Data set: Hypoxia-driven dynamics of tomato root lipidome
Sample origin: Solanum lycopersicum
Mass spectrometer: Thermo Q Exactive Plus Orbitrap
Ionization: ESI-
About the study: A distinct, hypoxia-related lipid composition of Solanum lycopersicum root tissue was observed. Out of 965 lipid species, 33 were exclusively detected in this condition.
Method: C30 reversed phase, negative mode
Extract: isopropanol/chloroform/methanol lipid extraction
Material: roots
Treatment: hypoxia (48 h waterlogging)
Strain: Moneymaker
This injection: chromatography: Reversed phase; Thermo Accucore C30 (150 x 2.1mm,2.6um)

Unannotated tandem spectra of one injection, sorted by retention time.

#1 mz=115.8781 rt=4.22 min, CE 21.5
69.3558 (246), 69.3600 (119), 99.9243 (999)

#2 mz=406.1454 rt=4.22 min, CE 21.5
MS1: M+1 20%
99.9242 (255), 112.9841 (149), 136.0026 (103), 344.1456 (999), 362.1535 (373), 406.1442 (268)

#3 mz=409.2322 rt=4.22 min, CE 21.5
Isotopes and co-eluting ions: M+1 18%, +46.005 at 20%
78.9578 (24), 152.9947 (184), 163.0324 (999), 409.2358 (135)

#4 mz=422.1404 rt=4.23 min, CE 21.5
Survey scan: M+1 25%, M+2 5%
99.9243 (840), 100.9321 (263), 115.9193 (504), 116.9271 (65), 144.9222 (561), 308.0721 (32), 359.1317 (44), 377.1425 (999), 391.1226 (30)

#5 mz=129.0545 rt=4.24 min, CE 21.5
84.9371 (257), 85.0279 (808), 99.9241 (999), 101.0232 (251), 129.0544 (885)

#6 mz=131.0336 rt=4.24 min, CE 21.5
80.9819 (37), 85.0643 (96), 87.0437 (266), 98.9310 (34), 98.9378 (87), 99.9241 (260), 113.9249 (999), 131.0335 (182)

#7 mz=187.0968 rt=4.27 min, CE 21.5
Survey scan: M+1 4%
59.0124 (16), 72.0969 (10), 88.8782 (11), 98.9383 (13), 99.9243 (14), 125.0958 (461), 126.0990 (37), 142.8968 (36), 143.1066 (18), 143.8976 (44), 158.8923 (48), 159.8928 (58), 187.0967 (999)

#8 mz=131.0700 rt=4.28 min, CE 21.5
85.0643 (126), 87.0435 (208), 93.8931 (42), 98.9379 (49), 99.9244 (281), 113.9248 (999), 131.0700 (178)

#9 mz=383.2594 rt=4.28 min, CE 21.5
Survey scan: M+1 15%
59.0364 (27), 59.6561 (30), 60.6354 (29), 71.1878 (61), 71.1931 (83), 71.1964 (69), 88.7368 (27), 276.6942 (32), 383.2601 (999)

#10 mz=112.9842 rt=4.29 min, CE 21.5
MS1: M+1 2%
68.9942 (999), 112.9842 (97)

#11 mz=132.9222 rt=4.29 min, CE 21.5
100.9321 (93), 115.9193 (999), 116.9195 (39), 132.9222 (191)

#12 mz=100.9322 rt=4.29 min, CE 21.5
70.9056 (8), 70.9098 (9), 100.9321 (999)

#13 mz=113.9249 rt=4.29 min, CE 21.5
68.9942 (342), 69.9976 (277), 97.9299 (105), 106.9478 (8), 113.9248 (999)

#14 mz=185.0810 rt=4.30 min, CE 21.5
70.9265 (193), 70.9308 (135), 123.0803 (97), 125.0958 (238), 140.8665 (76), 140.8983 (282), 141.0909 (999), 156.8938 (410), 185.0813 (712)

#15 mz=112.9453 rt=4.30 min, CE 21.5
68.9942 (999)

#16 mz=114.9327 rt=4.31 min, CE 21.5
68.9942 (106), 97.9299 (91), 99.9243 (869), 114.9327 (999)

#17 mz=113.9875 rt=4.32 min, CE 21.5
62.0924 (26), 63.9829 (22), 68.9942 (999), 69.9976 (858), 73.9353 (21), 97.9298 (376), 113.9875 (162)

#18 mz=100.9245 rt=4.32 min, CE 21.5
99.9243 (280), 100.8974 (6), 100.9246 (247), 100.9321 (999), 100.9639 (7)

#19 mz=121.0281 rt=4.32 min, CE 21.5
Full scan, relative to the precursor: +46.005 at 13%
70.8833 (95), 71.0063 (17), 94.0283 (50), 121.0281 (999)

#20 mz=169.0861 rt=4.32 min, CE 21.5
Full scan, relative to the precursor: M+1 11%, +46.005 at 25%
71.0486 (67), 89.9091 (33), 97.0644 (67), 123.0798 (42), 125.0596 (115), 125.0959 (999), 134.8934 (61), 169.0859 (382)

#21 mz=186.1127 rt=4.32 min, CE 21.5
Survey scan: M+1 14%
90.0688 (24), 120.8647 (16), 125.0959 (560), 129.1369 (22), 139.8883 (22), 141.9034 (29), 142.0949 (23), 142.8971 (42), 152.9179 (21), 158.8914 (48), 169.0858 (28), 186.1125 (999)

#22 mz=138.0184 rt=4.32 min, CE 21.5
53.0427 (30), 108.0204 (79), 138.0184 (999)

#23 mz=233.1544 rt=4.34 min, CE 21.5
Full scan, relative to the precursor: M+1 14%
83.0485 (12), 99.0070 (7), 159.0643 (7), 163.1046 (6), 233.1542 (999)

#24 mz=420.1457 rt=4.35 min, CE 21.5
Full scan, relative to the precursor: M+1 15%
97.9244 (105), 97.9297 (647), 98.9377 (343), 113.9249 (475), 131.0968 (106), 142.9279 (568), 143.1436 (102), 163.0590 (99), 216.9342 (95), 268.2007 (97), 330.1616 (196), 374.1509 (158), 375.1479 (999)

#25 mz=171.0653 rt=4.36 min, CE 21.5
65.0604 (67), 109.0644 (81), 125.0963 (58), 127.0752 (999), 127.1114 (135), 154.9494 (57), 171.0652 (325)

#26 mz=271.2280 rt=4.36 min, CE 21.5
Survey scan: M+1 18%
225.2220 (17), 271.2279 (999)

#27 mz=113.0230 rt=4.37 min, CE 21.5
68.9942 (999)

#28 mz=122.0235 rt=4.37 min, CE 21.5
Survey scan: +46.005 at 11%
57.4420 (51), 57.6178 (55), 70.8481 (230), 70.8523 (110), 83.2936 (47), 87.7667 (55), 94.0283 (372), 96.5188 (54), 122.0234 (999)

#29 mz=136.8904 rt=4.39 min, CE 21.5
93.0330 (62), 115.1339 (8), 136.8905 (999)

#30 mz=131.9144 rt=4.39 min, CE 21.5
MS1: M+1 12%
99.9243 (77), 100.9321 (54), 115.9193 (999)
